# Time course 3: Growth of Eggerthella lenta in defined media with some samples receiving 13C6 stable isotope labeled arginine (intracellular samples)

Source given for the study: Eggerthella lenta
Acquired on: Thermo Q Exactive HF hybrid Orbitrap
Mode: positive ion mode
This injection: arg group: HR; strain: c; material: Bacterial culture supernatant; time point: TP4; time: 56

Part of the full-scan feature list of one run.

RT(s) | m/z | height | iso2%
685 | 214.0462 | 5.0e4 | -
685 | 140.9972 | 4.8e4 | -
686 | 90.0551 | 5.4e5 | -
686 | 215.0774 | 5.8e4 | -
687 | 214.0419 | 6.4e4 | -
688 | 60.0446 | 5.0e5 | -
688 | 78.0422 | 5.9e4 | -
688 | 118.0500 | 4.6e4 | -
688 | 196.1560 | 8.8e4 | -
688 | 106.0499 | 4.1e4 | -
689 | 159.0266 | 6.0e4 | -
689 | 214.1363 | 5.5e4 | -
689 | 195.1237 | 4.2e4 | -
690 | 213.9673 | 4.5e4 | -
690 | 213.8671 | 4.2e4 | -
690 | 114.0664 | 1.6e5 | -
690 | 214.3109 | 4.6e4 | -
690 | 287.8890 | 4.3e4 | -
691 | 90.0551 | 5.1e5 | -
691 | 61.0399 | 3.1e5 | -
691 | 213.2075 | 1.1e5 | -
691 | 214.0536 | 6.2e4 | -
691 | 84.9598 | 3.4e5 | -
691 | 144.0657 | 2.4e5 | -
691 | 196.1616 | 2.1e5 | -
691 | 122.0966 | 2.0e5 | -
691 | 214.1157 | 1.9e5 | -
691 | 159.0263 | 5.5e4 | -
692 | 231.1303 | 7.0e4 | -
693 | 78.0422 | 6.4e4 | -
693 | 214.2121 | 6.5e4 | -
693 | 215.1504 | 4.4e4 | -
693 | 157.1337 | 3.8e4 | -
695 | 159.0267 | 5.2e4 | -
695 | 74.0602 | 2.8e5 | -
695 | 628.3838 | 4.0e4 | -
696 | 214.1500 | 2.5e5 | -
697 | 90.0551 | 5.3e5 | -
697 | 86.0601 | 4.4e5 | -
697 | 214.1125 | 3.5e5 | -
697 | 119.0857 | 8.3e4 | -
697 | 195.1226 | 6.3e4 | -
697 | 606.3702 | 4.6e4 | -
697 | 196.1909 | 4.3e4 | -
698 | 214.1224 | 8.5e4 | -
698 | 462.1474 | 3.6e4 | -
699 | 214.1268 | 8.7e4 | -
699 | 214.1327 | 6.2e4 | -
699 | 220.1703 | 3.8e4 | -
700 | 113.9639 | 2.9e5 | -
700 | 214.0502 | 1.1e5 | -
700 | 215.0758 | 4.8e4 | -
701 | 88.0758 | 2.8e5 | -
701 | 70.0653 | 2.2e5 | -
701 | 214.0315 | 4.2e5 | -
701 | 216.0809 | 1.4e5 | -
701 | 197.1683 | 7.5e4 | -
701 | 230.0857 | 4.4e4 | -
701 | 140.1073 | 4.0e4 | -
701 | 147.9838 | 3.7e4 | -
702 | 84.0809 | 2.2e5 | -
702 | 100.1122 | 1.7e5 | -
702 | 214.1192 | 1.1e5 | -
703 | 105.0449 | 2.5e5 | -
703 | 144.0657 | 2.2e5 | -
703 | 214.9773 | 1.1e5 | -
703 | 403.2337 | 4.7e4 | -
703 | 288.1966 | 3.9e4 | -
703 | 86.0602 | 4.7e5 | -
703 | 61.0399 | 3.4e5 | -
703 | 74.0602 | 3.2e5 | -
703 | 214.1396 | 7.1e4 | -
703 | 106.0497 | 4.5e4 | -
703 | 287.8891 | 4.4e4 | -
704 | 104.0707 | 1.6e5 | -
704 | 196.1526 | 6.5e4 | -
704 | 170.1176 | 3.9e4 | -
705 | 214.0362 | 1.7e5 | -
706 | 214.1455 | 4.0e5 | -
706 | 196.1803 | 1.5e5 | -
706 | 215.1050 | 1.4e5 | -
706 | 198.1955 | 7.8e4 | -
706 | 132.1046 | 5.3e4 | -
706 | 180.9898 | 8.5e4 | -
706 | 214.0409 | 6.5e4 | -
706 | 195.1229 | 4.9e4 | -
706 | 200.1641 | 4.3e4 | -
707 | 215.0807 | 1.1e5 | -
707 | 119.0857 | 8.8e4 | -
707 | 216.0734 | 5.9e4 | -
707 | 215.0769 | 5.0e4 | -
707 | 343.2124 | 4.6e4 | -
707 | 161.0265 | 3.7e4 | -
707 | 157.9742 | 3.7e4 | -
708 | 196.1878 | 4.9e4 | -
708 | 88.0758 | 2.6e5 | -
709 | 61.0399 | 3.3e5 | -
710 | 213.2075 | 8.8e4 | -
710 | 60.0446 | 4.9e5 | -
710 | 215.1043 | 1.2e5 | -
711 | 213.9678 | 4.5e4 | -
711 | 215.0774 | 4.5e4 | -
712 | 159.0267 | 5.2e4 | -
712 | 196.1530 | 7.2e4 | -
712 | 78.0423 | 6.5e4 | -
712 | 462.1472 | 4.1e4 | -
714 | 214.0530 | 1.1e5 | -
714 | 231.1302 | 7.4e4 | -
715 | 61.0399 | 3.3e5 | -
715 | 214.1191 | 9.9e4 | -
717 | 214.1457 | 3.8e5 | -
718 | 74.0602 | 2.9e5 | -
718 | 214.0306 | 4.1e5 | -
718 | 214.1398 | 6.6e4 | -
718 | 196.1836 | 6.2e4 | -
718 | 195.1222 | 4.7e4 | -
719 | 86.0601 | 3.8e5 | -
720 | 74.0602 | 2.9e5 | -
